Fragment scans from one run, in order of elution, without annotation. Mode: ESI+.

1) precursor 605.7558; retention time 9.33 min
dominant, above 40% of base peak: 87.049, 115.080, 117.095, 133.090, 157.128, 175.137, 313.203, 389.254, 447.295, 505.335, 563.378, 603.412
intermediate, 10-40%: 89.066, 177.114, 291.222, 363.201, 433.280, 448.299, 461.293, 537.325, 545.373, 551.347

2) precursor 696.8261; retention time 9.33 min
dominant, above 40% of base peak: 87.049, 89.065, 99.085, 117.096, 133.091, 157.127, 175.136, 233.177, 525.286, 693.457, 693.790, 694.121, 694.463
intermediate, 10-40%: 115.079, 166.095, 375.235, 447.279, 481.263, 491.317, 579.372, 583.331, 667.422

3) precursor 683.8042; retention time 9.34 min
dominant, above 40% of base peak: 87.049, 89.065, 99.085, 115.080, 117.096, 133.090, 175.136, 177.116, 233.181, 396.246, 628.767, 629.100, 680.765, 681.103, 681.434
intermediate, 10-40%: 389.254, 393.210, 403.248, 405.248, 432.268, 505.326, 681.754

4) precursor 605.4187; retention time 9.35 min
dominant, above 40% of base peak: 117.095, 175.137, 389.250, 447.292, 505.333, 563.377, 603.410
intermediate, 10-40%: 87.048, 89.064, 99.086, 108.092, 133.091, 157.127, 233.177, 313.201, 319.170, 377.215, 435.260, 490.816, 537.323, 595.370

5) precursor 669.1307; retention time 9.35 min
dominant, above 40% of base peak: 87.049, 99.084, 115.080, 117.097, 133.090, 175.136, 233.180, 666.087, 666.422, 666.763, 667.098, 667.426
intermediate, 10-40%: 108.091, 157.126, 177.116, 377.215, 389.250, 405.242, 463.283, 505.331, 609.391, 651.431

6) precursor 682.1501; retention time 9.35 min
dominant, above 40% of base peak: 117.095, 133.090, 175.136, 177.117, 678.777, 679.110, 679.450, 679.687, 679.939, 680.443
intermediate, 10-40%: 99.086, 108.090, 115.081, 157.125, 233.181, 377.219, 389.252, 447.288, 505.328, 611.362, 678.445, 679.782

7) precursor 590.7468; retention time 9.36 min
dominant, above 40% of base peak: 87.050, 115.081, 117.096, 175.137, 389.251, 435.253, 447.296, 493.302, 587.877, 588.129
intermediate, 10-40%: 99.086, 108.092, 133.091, 177.115, 233.176, 313.203, 371.244, 377.220, 505.340, 551.339, 565.349, 588.377

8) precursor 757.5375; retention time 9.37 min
dominant, above 40% of base peak: 99.085, 115.080, 117.096, 133.090, 157.109, 157.126, 175.137, 233.179, 389.254, 447.290, 505.338, 563.381, 621.417, 679.464, 698.463, 698.796
intermediate, 10-40%: 87.049, 108.090, 177.117, 331.213, 698.127, 737.503

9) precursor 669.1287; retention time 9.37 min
dominant, above 40% of base peak: 87.050, 99.085, 115.080, 117.096, 133.090, 157.124, 175.138, 177.116, 666.094, 666.424, 666.753
intermediate, 10-40%: 89.065, 389.256, 393.214, 405.246, 437.239, 447.292, 505.305, 505.333, 535.342, 667.092, 667.429

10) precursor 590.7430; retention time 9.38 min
dominant, above 40% of base peak: 99.086, 108.091, 115.080, 117.095, 175.137, 331.208, 389.255, 435.262, 447.295, 505.335, 587.886, 588.135, 588.379
intermediate, 10-40%: 87.049, 133.092, 137.111, 157.126, 313.200, 319.176, 377.218, 551.342, 563.379

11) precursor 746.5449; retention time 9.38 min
dominant, above 40% of base peak: 117.096, 175.137, 233.180, 331.211, 389.254, 447.295, 505.337, 563.378, 621.419, 679.464
intermediate, 10-40%: 99.085, 115.081, 133.090, 157.108, 157.126, 186.128, 313.201, 390.260, 506.341, 564.381, 680.465, 737.504

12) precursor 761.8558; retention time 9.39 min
dominant, above 40% of base peak: 758.023, 758.525, 759.027
intermediate, 10-40%: 759.528

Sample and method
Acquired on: impact
Study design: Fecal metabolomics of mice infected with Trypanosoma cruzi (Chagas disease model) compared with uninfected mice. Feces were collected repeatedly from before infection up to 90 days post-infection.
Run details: run type: pooled QC; method: LC-MS C18 positive ESI, maXis Impact
